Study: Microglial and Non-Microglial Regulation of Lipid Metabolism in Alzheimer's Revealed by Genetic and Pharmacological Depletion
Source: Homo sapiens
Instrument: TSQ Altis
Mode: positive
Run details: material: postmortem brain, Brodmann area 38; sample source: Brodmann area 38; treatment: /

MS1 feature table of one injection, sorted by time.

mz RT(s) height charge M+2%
998.4 5 1.4e5 - -
993.2 5 1.1e5 - -
989.1 5 9.4e4 - -
949.4 6 1.5e5 - -
902.3 6 1.0e5 - -
659.9 7 1.7e5 - -
911.8 8 1.6e5 - -
998.8 8 1.1e5 - -
879.4 9 1.9e5 - -
960.9 9 1.3e5 - -
939.1 9 1.1e5 - -
881.4 10 1.6e5 - -
910.1 11 1.3e5 - -
968.0 11 9.3e4 - -
668.1 12 1.9e5 - -
654.9 12 1.8e5 - -
619.9 12 1.6e5 - -
953.9 12 1.3e5 - -
924.1 13 1.1e5 1 -
983.3 13 1.0e5 - -
997.1 13 1.0e5 - -
905.0 15 1.6e5 - -
936.9 15 9.6e4 - -
970.0 15 8.4e4 - -
622.0 16 1.6e5 - -
590.9 17 2.0e5 - -
641.9 17 1.6e5 - -
982.2 19 8.0e4 - -
911.6 20 1.9e5 - -
652.8 20 1.9e5 - -
945.0 20 1.9e5 - -
926.7 20 1.4e5 - -
877.2 21 1.3e5 - -
889.9 21 1.2e5 - -
924.2 21 1.1e5 - -
983.6 21 9.7e4 - -
534.5 22 2.0e5 - -
660.0 22 1.9e5 - -
873.9 22 1.1e5 - -
970.9 23 1.1e5 - -
906.5 24 2.0e5 - -
520.0 24 1.9e5 - -
925.4 24 1.7e5 - -
596.2 25 1.9e5 - -
684.1 25 1.8e5 - -
927.6 25 1.7e5 - -
937.6 25 1.5e5 - -
918.6 25 1.4e5 - -
960.6 25 1.4e5 - -
983.9 25 1.2e5 - -
996.1 25 1.1e5 - -
963.8 25 1.1e5 - -
636.8 26 1.4e5 - -
923.2 26 1.4e5 - -
960.2 26 1.3e5 - -
889.4 27 1.8e5 - -
650.0 27 1.7e5 - -
998.5 27 1.6e5 - -
656.0 27 1.4e5 - -
968.0 27 1.1e5 - -
898.2 28 1.5e5 - -
934.1 28 1.4e5 - -
568.8 29 2.0e5 - -
617.1 29 1.8e5 - -
918.3 29 1.3e5 - -
897.4 29 1.3e5 - -
702.9 30 1.8e5 - -
541.9 30 1.8e5 - -
599.9 30 1.7e5 - -
549.9 30 1.6e5 - -
570.0 30 1.6e5 - -
867.8 30 1.1e5 - -
967.0 30 1.1e5 - -
948.3 30 8.6e4 - -
704.2 31 1.6e5 - -
957.0 31 1.2e5 - -
994.1 31 9.4e4 - -
926.3 31 7.6e4 - -
671.9 32 1.6e5 - -
704.9 32 1.4e5 - -
963.5 32 1.2e5 - -
975.1 32 9.8e4 - -
874.2 33 1.2e5 - -
831.3 33 1.2e5 - -
592.1 34 2.0e5 - -
521.0 34 1.9e5 - -
522.6 34 1.8e5 - -
821.8 34 1.7e5 - -
521.5 35 1.7e5 - -
877.9 35 1.3e5 - -
832.0 36 1.4e5 - -
950.1 37 1.4e5 - -
939.9 37 1.2e5 - -
929.2 37 9.1e4 - -
605.0 38 2.0e5 - -
667.0 38 2.0e5 - -
730.0 38 1.8e5 - -
868.2 38 1.7e5 - -
916.7 38 1.6e5 - -
918.7 38 1.5e5 - -
528.0 38 1.5e5 - -
657.1 38 1.3e5 - -
520.3 39 1.6e5 - -
662.2 39 1.6e5 - -
621.9 39 1.5e5 - -
968.9 39 1.5e5 - -
987.2 39 8.7e4 - -
962.0 40 1.6e5 - -
996.9 40 1.4e5 - -
911.1 40 1.2e5 - -
908.3 40 9.8e4 - -
828.1 41 1.9e5 - -
530.0 41 1.7e5 - -
979.5 41 1.4e5 1 -
975.7 41 1.2e5 - -
871.1 41 1.2e5 - -
724.9 42 1.8e5 - -
883.4 42 1.4e5 - -
649.8 43 1.8e5 - -
749.9 43 1.5e5 - -
554.0 44 1.7e5 - -
904.8 44 1.6e5 - -
931.9 44 1.5e5 - -
964.4 44 1.3e5 - -
617.9 44 9.3e4 - -
660.7 45 1.9e5 - -
928.6 45 1.7e5 - -
951.6 45 1.6e5 - -
909.1 45 1.5e5 - -
986.3 45 1.3e5 - -
924.2 45 1.1e5 - -
972.1 45 1.1e5 - -
726.8 46 1.8e5 - -
878.4 46 1.6e5 - -
954.5 46 1.4e5 - -
713.0 47 1.7e5 - -
727.7 48 1.9e5 - -
714.9 48 1.9e5 - -
744.1 48 1.9e5 - -
620.1 48 1.6e5 - -
642.0 48 1.4e5 - -
897.8 49 2.0e5 - -
526.7 49 1.7e5 - -
715.8 49 1.7e5 - -
773.2 49 1.7e5 - -
581.7 49 1.4e5 - -
550.8 50 2.0e5 - -
567.6 50 1.7e5 - -
864.2 50 1.5e5 - -
968.7 50 1.3e5 - -
996.0 50 1.2e5 - -
893.2 50 1.1e5 - -
954.7 51 1.7e5 - -
539.6 51 1.7e5 - -
859.8 51 1.5e5 - -
990.0 51 1.2e5 - -
629.1 52 1.8e5 - -
877.0 52 1.6e5 - -
928.0 52 1.5e5 - -
919.2 52 1.3e5 - -
519.3 53 1.7e5 - -
591.9 53 1.6e5 - -
511.4 53 1.5e5 - -
959.4 53 1.3e5 - -
632.9 54 1.8e5 - -
900.1 54 1.6e5 - -
899.1 54 1.4e5 - -
745.0 54 1.3e5 - -
542.7 54 1.3e5 - -
728.2 55 2.0e5 - -
560.2 55 1.6e5 - -
978.0 55 1.5e5 - -
962.0 55 1.5e5 - -
994.4 55 1.3e5 - -
902.2 56 2.0e5 - -
579.0 56 2.0e5 - -
660.9 56 2.0e5 - -
622.1 56 1.9e5 - -
889.7 56 1.8e5 - -
846.2 56 1.7e5 - -
882.8 56 1.6e5 - -
960.6 57 1.7e5 - -
513.2 57 1.5e5 - -
654.2 57 1.3e5 - -
569.8 58 1.7e5 - -
600.0 58 1.7e5 - -
956.3 58 1.5e5 - -
876.0 58 1.4e5 - -
563.1 59 1.9e5 - -
568.3 59 1.8e5 - -
644.1 60 2.0e5 - -
880.8 60 1.9e5 - -
971.2 301 2.0e5 1 -
685.2 301 1.9e5 - -
981.2 301 1.9e5 - -
914.4 301 1.8e5 - -
637.9 301 1.7e5 - -
985.3 301 1.6e5 - -
903.9 302 1.9e5 1 -
729.2 302 1.9e5 - -
882.4 302 1.9e5 - -
964.4 302 1.9e5 - -
877.2 302 1.9e5 1 -
993.5 302 1.8e5 - -
831.0 302 1.8e5 - -
666.0 302 1.7e5 - -
966.6 302 1.7e5 - -
968.9 302 1.7e5 - -
980.6 302 1.5e5 - -
887.7 303 1.8e5 - -
935.7 303 1.8e5 - -
875.0 303 1.5e5 - -
887.1 303 1.1e5 - -
969.7 304 2.0e5 - -
932.8 304 2.0e5 - -
837.1 304 1.8e5 - -
623.8 304 1.8e5 - -
972.5 304 1.7e5 - -
975.2 304 1.6e5 - -
977.1 304 1.6e5 - -
973.8 304 1.5e5 - -
859.2 305 1.9e5 - -
943.3 305 1.9e5 - -
884.5 305 1.9e5 - -
960.9 305 1.8e5 - -
889.5 305 1.8e5 - -
926.1 305 1.6e5 - -
968.1 305 1.5e5 - -
890.0 305 2.0e5 - -
940.2 305 1.9e5 - -
917.0 305 1.9e5 - -
885.9 305 1.7e5 - -
965.8 305 1.7e5 - -
689.8 305 1.6e5 - -
879.1 306 2.0e5 - -
956.6 306 2.0e5 1 -
705.1 306 1.8e5 - -
650.8 307 2.0e5 - -
874.3 307 2.0e5 - -
949.8 307 1.9e5 - -
888.3 307 1.9e5 - -
936.2 307 1.9e5 - -
894.9 307 1.6e5 - -
655.5 308 2.0e5 - -
922.6 308 1.9e5 - -
986.2 308 1.8e5 - -
989.4 308 1.6e5 - -
992.3 308 1.4e5 - -
974.5 309 1.8e5 - -
626.3 309 1.8e5 - -
602.2 309 1.7e5 - -
921.1 309 1.5e5 - -
978.7 309 1.7e5 - -
883.2 309 1.4e5 - -
984.1 309 1.4e5 - -
873.8 310 2.0e5 - -
985.0 310 1.8e5 - -
905.3 310 1.8e5 - -
660.8 310 1.7e5 - -
910.2 311 2.0e5 - -
929.0 311 2.0e5 - -
892.7 311 1.8e5 - -
960.0 311 1.6e5 - -
889.3 313 2.0e5 - -
602.5 313 1.8e5 - -
994.8 313 1.8e5 - -
954.3 313 1.4e5 - -
891.1 313 1.3e5 - -
891.9 313 2.0e5 - -
982.1 313 2.0e5 - -
962.4 314 2.0e5 1 -
934.0 314 1.9e5 - -
967.1 314 1.9e5 - -
847.2 314 1.8e5 - -
959.1 314 1.6e5 - -
837.3 315 1.9e5 - -
896.3 315 1.9e5 - -
987.8 315 1.9e5 - -
955.4 315 1.8e5 - -
672.3 315 1.8e5 - -
868.7 315 1.7e5 - -
950.8 315 1.7e5 - -
887.3 316 1.9e5 - -
918.5 316 1.8e5 - -
822.1 316 1.8e5 - -
907.3 316 1.7e5 - -
952.8 317 1.8e5 - -
894.1 317 1.7e5 - -
980.9 317 1.7e5 - -
859.0 317 1.5e5 - -
922.8 317 1.5e5 - -
666.5 317 1.9e5 - -
611.5 317 1.7e5 - -
628.3 318 2.0e5 - -
702.7 318 2.0e5 - -
964.0 318 2.0e5 - -
974.6 318 1.9e5 - -
925.4 318 1.6e5 - -
998.2 318 1.2e5 - -
893.0 319 2.0e5 - -
662.4 319 1.9e5 - -
976.7 319 1.7e5 - -
965.5 319 1.6e5 - -
988.8 319 1.6e5 - -
956.8 320 1.9e5 1 -
897.8 320 1.9e5 - -
877.1 320 1.9e5 - -
913.2 320 1.9e5 - -
923.5 320 1.9e5 - -
875.0 320 1.9e5 - -
702.0 320 1.8e5 - -
896.9 320 1.6e5 - -
884.8 321 1.9e5 - -
612.0 321 1.9e5 - -
869.0 321 1.6e5 - -
983.9 321 1.6e5 - -
773.1 321 2.0e5 - -
884.1 321 1.8e5 - -
910.0 321 1.2e5 - -
959.5 322 1.8e5 - -
888.8 322 1.7e5 - -
924.8 322 1.7e5 - -
892.1 322 1.1e5 - -
938.4 324 2.0e5 1 -
861.3 324 1.9e5 - -
991.1 324 1.8e5 - -
885.9 324 1.7e5 - -
989.1 324 1.4e5 - -
941.3 325 2.0e5 - -
922.2 325 1.9e5 - -
987.6 325 1.8e5 - -
967.2 325 1.5e5 - -
627.0 325 1.9e5 - -
611.6 325 1.9e5 - -
974.1 325 1.8e5 - -
975.6 325 1.8e5 - -
714.8 325 1.8e5 - -
628.6 325 1.7e5 - -
937.9 325 1.7e5 - -
672.6 325 1.6e5 - -
972.7 326 1.9e5 - -
881.2 326 1.9e5 - -
957.5 326 1.9e5 - -
614.4 326 1.9e5 - -
987.4 326 1.7e5 - -
986.6 326 1.6e5 - -
939.6 327 1.9e5 - -
991.9 327 1.9e5 - -
639.5 327 1.8e5 - -
979.6 327 1.8e5 - -
925.7 327 1.8e5 - -
951.1 327 1.6e5 - -
910.2 328 1.9e5 - -
952.3 328 1.8e5 - -
829.3 329 2.0e5 - -
964.8 329 1.9e5 - -
977.6 329 1.9e5 - -
852.1 329 2.0e5 - -
997.0 329 1.8e5 - -
933.1 329 1.3e5 - -
618.9 330 2.0e5 - -
622.3 330 2.0e5 - -
894.3 330 1.8e5 - -
845.3 330 1.8e5 - -
905.0 330 1.6e5 - -
889.9 331 2.0e5 - -
979.1 331 1.9e5 - -
868.2 331 1.9e5 - -
918.7 331 1.8e5 - -
902.3 332 2.0e5 - -
903.3 332 2.0e5 - -
956.9 332 2.0e5 - -
660.1 332 1.9e5 - -
977.2 332 1.5e5 - -
690.6 333 2.0e5 - -
951.5 333 2.0e5 - -
974.8 333 2.0e5 - -
969.6 333 1.8e5 - -
912.5 333 1.8e5 - -
995.8 333 1.4e5 - -
963.7 333 2.0e5 - -
664.6 333 1.9e5 - -
970.7 333 1.9e5 - -
957.7 334 2.0e5 - -
623.8 334 2.0e5 - -
942.9 334 1.9e5 - -
908.8 334 1.7e5 - -
956.0 334 1.6e5 - -
954.4 334 1.5e5 - -
950.6 335 1.9e5 - -
996.3 335 1.6e5 - -
839.1 336 1.7e5 - -
978.2 336 1.7e5 - -
990.9 336 1.4e5 - -
870.1 337 2.0e5 1 -
873.2 337 1.7e5 - -
936.5 337 1.8e5 - -
931.3 337 1.8e5 - -
986.9 337 1.7e5 - -
869.1 337 1.7e5 - -
